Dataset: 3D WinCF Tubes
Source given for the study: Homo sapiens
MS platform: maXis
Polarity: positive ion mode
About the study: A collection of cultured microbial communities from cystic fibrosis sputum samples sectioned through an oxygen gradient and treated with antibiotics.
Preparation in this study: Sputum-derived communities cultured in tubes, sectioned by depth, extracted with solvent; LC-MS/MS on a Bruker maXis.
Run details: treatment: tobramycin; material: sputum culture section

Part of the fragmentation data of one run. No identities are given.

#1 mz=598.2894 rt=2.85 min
127.085 31
137.061 14
143.080 18
143.114 37
171.074 65
189.090 21
313.182 17
345.134 15
379.685 19
412.221 26
428.202 92
428.704 40
429.199 32
429.233 14
429.707 26
430.198 24
513.236 100
513.734 80
514.239 40
517.172 15
560.601 15
569.769 16

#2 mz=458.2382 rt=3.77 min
120.076 36
129.100 18
140.063 20
165.017 13
166.089 15
188.075 14
205.097 22
209.111 18
219.950 15
234.089 14
237.125 14
245.125 13
273.131 17
294.003 16
302.148 100
303.154 38
321.005 18
332.123 14
403.232 13
441.264 15
443.250 13
451.254 14

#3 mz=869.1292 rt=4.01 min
112.897 63
127.035 82
173.088 69
310.174 59
396.027 59
464.941 78
528.800 64
564.854 74
592.255 65
660.672 60
714.737 68
787.256 64
811.094 60
822.046 100
843.651 75
844.153 66
849.307 86
856.843 79
861.359 63
865.343 62
867.395 76
869.127 67

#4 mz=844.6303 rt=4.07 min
474.758 17
514.301 19
526.951 19
552.535 19
583.541 22
609.795 23
645.843 17
664.752 18
678.362 17
679.854 20
784.962 16
812.937 18
825.374 17
829.955 19
830.081 21
832.150 17
833.911 20
836.859 19
842.833 27
842.942 25
843.129 100
844.630 29

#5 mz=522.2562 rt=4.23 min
86.093 16
140.067 15
146.057 16
160.092 16
188.073 19
197.122 15
227.102 32
242.094 15
268.086 15
276.113 16
286.101 29
302.147 100
303.088 15
303.146 17
304.112 23
326.168 22
332.986 14
351.258 15
360.034 17
381.176 15
403.703 14
498.785 15

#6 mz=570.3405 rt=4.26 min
125.028 12
132.991 13
159.018 16
166.058 12
167.115 11
169.074 13
184.072 100
187.108 13
193.088 14
206.949 14
211.090 13
271.062 12
271.966 13
275.133 11
304.900 14
396.949 12
412.227 14
425.055 14
425.174 11
433.159 12
439.079 11
450.069 10

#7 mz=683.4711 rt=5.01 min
110.103 15
135.005 15
162.990 12
173.117 12
224.174 11
254.019 12
256.165 15
337.207 10
353.230 100
354.235 16
355.028 11
356.231 11
358.184 10
391.971 10
410.981 11
419.870 12
426.856 12
429.868 14
455.097 13
546.249 13
551.278 14
599.967 11

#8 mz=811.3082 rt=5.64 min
97.059 7
125.030 7
140.115 9
151.007 7
184.073 9
197.027 8
204.096 8
239.118 8
387.172 8
425.132 100
425.231 7
426.051 8
426.137 23
427.141 11
428.128 9
481.891 7
540.946 8
563.957 7
579.159 8
579.849 8
625.049 7
808.464 8

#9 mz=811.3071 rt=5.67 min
116.064 6
122.030 6
185.092 6
251.027 6
333.218 9
387.219 5
387.708 5
396.107 7
397.191 5
409.162 12
417.230 6
423.679 7
425.135 100
425.977 5
426.139 39
427.135 17
476.981 6
501.007 7
548.607 5
550.867 7
600.994 5
646.367 5

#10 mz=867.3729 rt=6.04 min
65.023 2
98.915 2
184.072 3
195.082 2
246.060 2
259.174 3
279.216 2
310.199 2
430.164 2
437.011 2
437.110 2
437.188 5
438.206 3
453.166 100
453.290 2
454.170 26
455.167 16
456.170 5
684.135 2
697.101 2
755.091 2
827.247 2

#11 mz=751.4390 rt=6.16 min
116.068 5
119.086 5
133.852 5
195.074 5
271.147 5
308.291 5
319.078 5
335.111 5
335.211 5
336.240 5
343.165 5
383.100 5
437.191 100
438.191 32
439.204 18
517.068 5
591.066 5
597.919 6
606.553 5
613.206 5
694.559 5
731.227 5

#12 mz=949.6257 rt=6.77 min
90.975 10
104.106 17
160.999 8
178.038 9
184.070 18
285.097 8
334.926 10
369.259 8
438.201 7
460.243 7
478.337 8
496.340 100
496.559 7
497.011 9
497.341 21
497.391 14
498.341 14
518.325 14
519.333 14
535.303 9
591.226 9
815.671 7

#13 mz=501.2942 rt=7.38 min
182.817 4
184.070 6
195.000 8
229.190 4
236.128 5
252.147 4
312.015 6
341.303 19
342.305 5
347.183 4
359.198 6
359.227 4
381.292 8
381.929 5
396.256 5
426.252 4
439.241 4
443.252 16
461.262 100
462.266 17
463.365 4
498.374 10

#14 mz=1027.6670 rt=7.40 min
84.076 6
104.105 15
216.093 7
227.038 6
228.168 7
233.244 7
342.304 7
392.124 5
461.459 6
487.275 8
524.370 11
524.435 6
525.368 10
525.450 7
529.084 6
546.352 100
547.355 58
548.354 11
549.364 6
807.447 6
809.561 5
838.681 5

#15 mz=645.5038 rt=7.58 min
109.027 4
184.077 4
188.096 4
201.998 4
233.193 3
253.108 3
272.971 3
293.111 3
319.229 5
324.257 6
325.240 3
341.200 8
343.215 5
343.976 3
344.264 3
345.080 4
345.238 100
345.316 4
346.239 30
347.218 11
348.221 6
367.051 4

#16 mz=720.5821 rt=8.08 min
93.065 11
97.098 11
111.121 11
124.997 10
135.000 12
168.136 10
176.061 12
184.071 100
185.073 10
185.978 11
196.138 10
254.900 11
257.216 11
345.086 10
352.130 13
390.119 13
577.520 60
578.521 26
578.633 12
579.525 14
683.225 10
718.569 13

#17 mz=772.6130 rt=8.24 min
113.091 7
138.826 6
184.071 100
185.074 14
194.995 7
197.005 6
212.160 7
264.262 7
339.276 6
355.069 7
509.422 8
511.402 7
519.249 8
563.536 9
588.493 6
597.487 7
603.522 6
614.610 10
629.544 7
631.580 8
633.578 6
770.601 8

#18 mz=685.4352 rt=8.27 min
113.089 7
131.072 7
138.050 7
149.100 8
151.998 7
184.075 6
186.149 7
207.069 7
224.088 6
256.974 6
280.261 6
304.207 8
327.085 6
353.265 100
354.267 28
355.267 8
399.103 7
404.198 12
415.203 6
547.473 15
548.469 9
685.440 31

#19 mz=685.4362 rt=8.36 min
85.096 4
124.116 5
138.054 4
158.960 4
211.778 4
261.104 4
265.242 4
282.271 4
351.247 4
352.075 4
353.265 100
354.266 34
355.266 7
356.156 4
547.470 7
571.421 4
588.053 4
599.495 4
608.391 4
682.390 4
682.463 4
685.434 41

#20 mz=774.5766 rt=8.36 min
86.091 5
104.005 11
109.095 5
140.066 12
143.122 5
171.013 5
184.072 100
184.101 8
185.075 13
186.077 5
209.019 6
264.259 5
417.162 5
441.327 5
519.252 13
557.142 5
629.548 6
630.251 5
631.570 5
632.563 5
633.574 8
760.597 7

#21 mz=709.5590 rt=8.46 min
72.070 2
81.067 3
184.072 8
192.081 2
198.145 2
238.247 3
265.270 2
267.159 2
284.094 2
353.265 100
353.327 3
354.267 29
378.105 2
379.113 2
379.280 83
380.285 33
381.293 3
522.289 2
523.479 4
706.480 4
707.333 2
707.487 8

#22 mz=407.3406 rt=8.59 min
52.058 3
83.044 3
86.093 2
95.091 2
107.084 3
169.071 3
182.081 11
183.083 4
184.069 8
195.090 13
209.109 2
219.048 2
251.178 2
264.269 2
309.338 2
334.125 3
362.319 2
387.833 3
391.203 2
402.146 2
404.925 2
407.341 100

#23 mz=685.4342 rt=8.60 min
133.085 11
135.078 10
157.099 11
184.071 23
184.142 11
186.078 10
203.991 11
311.253 12
325.210 25
326.207 13
326.274 11
327.217 13
330.104 12
390.291 10
547.473 31
548.485 11
608.383 15
609.391 11
613.269 11
669.327 13
681.481 10
685.435 100

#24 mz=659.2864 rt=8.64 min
105.103 13
131.059 13
184.070 13
251.150 13
264.262 12
280.264 13
319.224 13
333.157 13
349.339 13
361.178 13
410.248 15
465.439 17
495.258 15
517.385 13
521.443 14
529.276 14
551.311 15
551.338 14
583.261 23
584.242 13
607.426 13
659.287 100

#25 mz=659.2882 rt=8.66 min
189.063 15
193.132 14
227.128 17
229.140 13
234.220 14
264.266 13
266.276 16
277.217 13
297.240 13
301.135 13
301.212 14
379.308 14
392.255 13
399.223 14
494.396 18
495.271 24
521.458 13
531.332 15
582.247 14
606.378 14
607.382 23
659.286 100

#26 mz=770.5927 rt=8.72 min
86.092 7
104.108 7
120.963 9
124.998 9
129.052 7
146.979 16
149.090 7
164.005 7
184.072 100
185.074 16
192.001 9
194.998 10
204.097 6
313.289 6
547.346 7
565.558 9
605.554 6
629.538 9
633.583 10
707.493 7
723.502 8
770.599 8

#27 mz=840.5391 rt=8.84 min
99.079 11
124.999 11
141.060 12
178.121 18
184.071 100
185.076 38
189.131 10
193.193 12
221.223 10
262.047 14
282.104 10
577.523 12
579.528 10
603.535 11
625.537 11
644.628 11
654.561 15
724.494 11
782.574 26
783.564 11
836.185 10
838.688 21

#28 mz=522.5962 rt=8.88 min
98.982 9
106.069 8
109.100 8
145.062 11
184.072 6
189.166 5
225.220 7
240.285 5
252.182 8
255.110 6
260.007 8
264.039 9
279.220 5
380.385 8
381.320 6
392.077 6
433.345 5
464.325 6
468.270 7
491.394 6
520.419 7
522.594 100

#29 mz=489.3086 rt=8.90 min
45.058 9
132.048 8
152.103 7
164.925 9
177.107 7
184.074 9
191.184 11
199.058 9
201.052 9
210.049 7
246.079 8
298.249 7
346.250 6
354.223 11
363.172 7
384.450 9
392.297 9
392.329 7
403.195 6
429.278 7
487.365 11
489.311 100

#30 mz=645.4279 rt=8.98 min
109.069 17
127.110 15
146.980 100
158.159 17
184.067 24
190.062 14
219.135 21
226.164 17
289.198 13
329.105 16
349.239 14
361.198 15
439.373 17
440.383 59
461.359 39
462.366 37
585.362 20
586.361 18
626.480 16
627.471 18
643.414 19
645.437 19

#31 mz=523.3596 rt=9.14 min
108.998 9
113.133 12
125.128 9
162.899 12
167.039 14
168.037 30
197.888 10
201.157 11
224.052 10
229.961 9
235.008 15
268.206 10
360.993 10
366.277 10
394.663 11
424.158 8
479.342 9
480.348 8
481.254 10
484.316 10
521.389 11
523.357 100

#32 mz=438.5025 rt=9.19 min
102.088 13
148.119 13
149.129 9
186.220 14
208.996 11
214.245 8
227.047 13
247.240 15
253.013 13
306.197 9
327.769 5
333.868 5
334.257 13
352.355 7
358.750 9
363.362 10
381.343 11
397.338 8
401.191 10
409.383 7
436.397 7
438.503 100

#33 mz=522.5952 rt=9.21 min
85.100 12
111.117 9
112.119 10
124.993 11
168.038 14
183.094 11
184.075 13
197.936 12
201.049 8
240.101 10
248.079 8
254.241 9
270.312 11
292.346 9
299.252 10
334.326 9
368.385 11
381.285 10
383.318 8
399.254 8
520.609 15
522.596 100

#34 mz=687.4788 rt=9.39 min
101.068 13
120.963 21
123.112 13
124.121 14
164.005 50
184.069 13
229.194 14
295.228 13
325.268 20
349.200 29
391.240 19
523.477 27
524.472 29
545.450 24
546.452 16
547.473 20
549.494 15
575.385 15
643.429 14
685.444 82
685.533 22
687.478 100

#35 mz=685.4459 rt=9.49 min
109.066 9
125.128 11
145.129 9
164.007 69
171.095 9
270.284 9
286.306 9
333.196 11
339.291 11
369.260 9
389.226 10
401.206 10
499.358 9
523.466 36
533.407 10
542.483 10
545.454 11
546.474 10
609.418 8
643.422 18
644.419 10
685.450 100

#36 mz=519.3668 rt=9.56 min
79.050 31
97.034 29
123.078 27
176.981 28
181.080 31
184.071 24
197.134 23
211.019 22
227.248 30
232.101 23
257.223 22
279.091 28
309.140 31
325.284 24
340.296 25
404.235 26
418.410 24
474.408 26
501.316 23
517.403 38
517.458 36
519.362 100

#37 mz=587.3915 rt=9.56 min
109.104 9
121.064 7
123.109 8
136.123 7
157.104 6
160.121 6
191.812 7
205.101 8
213.109 6
249.106 36
305.137 15
306.145 6
313.268 7
323.261 8
347.651 7
350.306 7
351.185 7
361.270 6
389.304 7
442.297 7
503.348 7
587.392 100

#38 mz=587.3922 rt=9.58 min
83.088 8
93.067 8
104.009 7
133.094 8
178.088 7
204.102 7
214.131 7
227.126 7
249.110 20
250.113 7
264.256 8
278.198 7
295.242 7
305.135 12
306.138 9
401.355 7
403.344 7
453.309 7
520.383 7
545.423 7
585.428 8
587.390 100

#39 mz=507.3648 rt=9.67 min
108.089 8
113.127 7
121.066 8
131.045 7
132.105 11
170.052 9
184.064 7
189.103 7
195.098 8
196.102 7
222.843 7
282.318 7
312.820 8
316.799 10
324.061 9
326.359 8
385.317 8
386.273 8
428.385 8
463.341 8
464.350 19
507.366 100

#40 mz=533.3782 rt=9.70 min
86.099 10
107.082 11
113.985 8
124.161 10
125.090 8
167.086 8
195.100 12
229.145 8
230.145 9
247.240 9
251.119 21
264.269 16
265.161 8
270.310 8
278.138 9
288.128 9
314.270 8
340.287 11
391.172 8
419.397 8
489.362 13
533.382 100

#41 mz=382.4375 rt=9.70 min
77.039 11
100.077 12
105.068 10
107.088 10
111.091 12
113.093 12
121.094 11
123.051 10
145.095 12
175.142 12
177.007 11
184.088 11
190.151 11
214.067 10
219.187 12
244.112 12
270.313 12
271.127 10
329.144 10
363.171 11
380.353 11
382.439 100

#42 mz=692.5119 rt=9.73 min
111.112 9
125.133 11
126.133 10
135.111 12
137.129 27
177.126 11
178.125 10
184.072 40
203.114 12
268.264 17
286.299 9
294.273 9
294.301 10
325.274 13
351.212 21
409.254 15
549.483 100
550.486 64
551.490 12
689.491 81
690.492 60
692.507 46

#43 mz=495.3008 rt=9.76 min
133.088 2
143.106 2
184.075 2
196.122 2
242.296 2
256.105 2
292.785 2
305.129 2
308.141 3
334.908 2
358.957 2
361.228 2
362.198 3
363.196 2
381.790 2
389.139 2
426.808 2
441.537 2
461.191 2
492.552 4
493.457 2
495.301 100

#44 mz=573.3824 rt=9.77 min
99.087 10
101.069 100
102.072 10
103.119 9
117.092 10
136.088 8
148.862 7
177.105 7
189.019 8
190.040 7
208.098 9
215.128 8
255.279 8
268.125 9
331.175 8
361.189 7
379.099 9
473.330 11
515.231 10
556.473 8
564.374 8
570.615 9

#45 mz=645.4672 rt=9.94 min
125.099 13
133.078 13
161.077 13
189.131 12
251.160 13
264.267 37
276.208 15
282.278 24
310.262 12
313.274 13
333.200 12
334.246 13
335.220 17
434.372 14
449.356 13
515.108 12
603.497 14
607.494 13
619.621 14
642.474 17
643.455 15
645.465 100

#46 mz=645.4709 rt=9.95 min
87.976 9
119.907 9
135.081 10
161.098 10
179.108 10
181.080 9
184.077 11
229.158 10
252.267 11
264.265 29
277.211 9
282.281 14
317.203 8
327.247 10
333.197 14
335.218 20
335.265 9
391.239 11
515.357 9
518.349 9
643.439 9
645.472 100

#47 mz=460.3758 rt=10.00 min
91.070 11
98.982 8
124.085 9
125.068 9
127.066 9
138.061 8
154.084 12
175.113 8
184.070 9
187.148 8
235.130 12
252.112 8
278.145 8
286.253 8
316.130 9
418.328 34
419.332 13
420.334 11
431.138 9
441.314 9
441.406 9
460.373 100

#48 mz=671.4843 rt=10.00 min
137.043 9
164.002 9
204.088 9
259.217 9
273.158 10
282.278 9
311.250 9
333.198 15
335.218 23
337.273 9
340.303 13
351.251 9
355.294 9
387.231 9
499.300 9
509.453 9
535.473 10
572.525 9
627.978 8
669.474 36
669.743 8
671.487 100

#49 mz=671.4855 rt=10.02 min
132.101 6
138.055 6
142.120 6
156.136 6
179.018 8
179.180 8
200.148 7
241.198 7
247.248 7
319.213 6
325.330 6
333.202 14
339.286 7
340.293 8
351.248 6
389.221 10
391.241 7
467.384 7
531.461 7
613.728 6
669.470 20
671.485 100

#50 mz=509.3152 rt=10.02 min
81.067 22
96.085 15
105.039 14
109.021 15
132.099 18
142.951 17
147.068 14
175.150 14
230.122 15
239.082 16
254.287 16
256.264 16
268.298 14
284.307 14
336.288 14
358.727 15
381.336 15
444.377 14
451.356 16
492.545 25
493.380 15
509.316 100

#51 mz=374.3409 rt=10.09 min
103.056 26
105.066 19
106.069 21
123.078 15
130.023 20
131.079 16
132.077 41
150.089 100
184.064 19
198.058 13
255.231 12
260.074 16
263.138 14
264.262 22
272.173 17
275.123 22
283.267 16
284.815 14
335.191 16
372.298 14
372.363 13
374.340 28

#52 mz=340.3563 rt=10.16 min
46.936 4
60.967 5
81.067 5
88.074 12
102.090 7
119.088 8
149.098 4
159.078 7
188.090 4
190.069 4
200.124 5
253.139 6
254.279 4
256.127 4
256.149 11
282.127 4
296.890 4
298.166 5
298.310 5
337.141 7
338.359 5
340.356 100

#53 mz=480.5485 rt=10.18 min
132.016 12
184.072 10
240.140 11
241.146 11
251.100 8
254.281 30
254.304 9
258.282 8
261.178 8
269.219 14
270.330 10
278.135 11
383.368 11
419.302 16
438.375 8
441.305 18
451.415 13
464.513 12
477.355 11
478.400 10
478.463 12
480.546 100

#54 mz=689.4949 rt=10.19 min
95.081 12
111.113 17
122.972 12
131.150 13
164.006 21
215.107 11
339.288 13
341.306 20
349.198 15
351.217 23
353.221 11
405.233 16
523.475 12
549.486 56
550.492 39
551.499 11
611.258 11
643.438 12
686.451 19
686.598 11
687.479 40
689.494 100

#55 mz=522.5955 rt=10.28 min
101.068 3
162.088 2
166.104 1
184.077 2
184.233 2
216.924 1
233.198 2
245.110 1
254.274 2
270.280 1
270.313 5
282.314 2
283.012 2
336.204 2
357.259 2
359.186 1
400.390 2
459.368 2
460.831 2
468.385 1
520.571 2
522.595 100

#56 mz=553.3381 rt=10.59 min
109.099 13
111.114 12
176.064 15
203.126 15
268.258 12
279.761 12
282.315 16
311.289 12
415.324 12
417.315 15
441.216 20
442.224 21
492.552 13
496.389 14
496.905 13
497.272 100
498.275 29
509.540 13
538.304 20
550.624 24
551.628 30
551.678 13

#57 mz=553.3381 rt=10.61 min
164.029 11
231.924 13
243.233 12
254.278 17
257.295 11
296.286 11
373.137 11
383.989 12
409.256 14
416.334 14
421.226 11
441.211 22
442.215 19
497.276 100
497.346 11
498.280 36
499.281 20
508.540 11
508.578 12
543.286 13
550.632 23
551.638 35

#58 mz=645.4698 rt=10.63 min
51.037 6
123.111 13
159.110 6
212.215 6
221.119 8
247.096 7
264.265 25
277.220 6
282.276 7
289.196 8
294.211 6
313.272 26
314.266 7
333.199 12
335.214 7
337.265 6
467.367 8
507.403 9
532.697 7
540.613 6
552.062 7
645.470 100

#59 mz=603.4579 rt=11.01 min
96.061 16
184.971 11
193.101 14
196.974 10
264.271 12
274.203 11
284.295 10
314.266 10
319.220 11
339.287 12
363.785 12
384.864 10
403.016 11
438.366 11
557.489 10
561.354 10
562.442 10
564.348 10
583.449 11
587.482 11
601.471 18
603.454 100

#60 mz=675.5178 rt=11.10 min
81.065 8
89.059 10
97.099 11
167.110 9
221.138 17
282.288 9
292.297 9
333.211 10
335.213 14
341.291 9
391.244 16
391.270 16
418.264 8
493.262 8
509.270 8
533.471 8
565.402 12
585.528 10
631.497 9
672.498 11
673.504 60
675.518 100
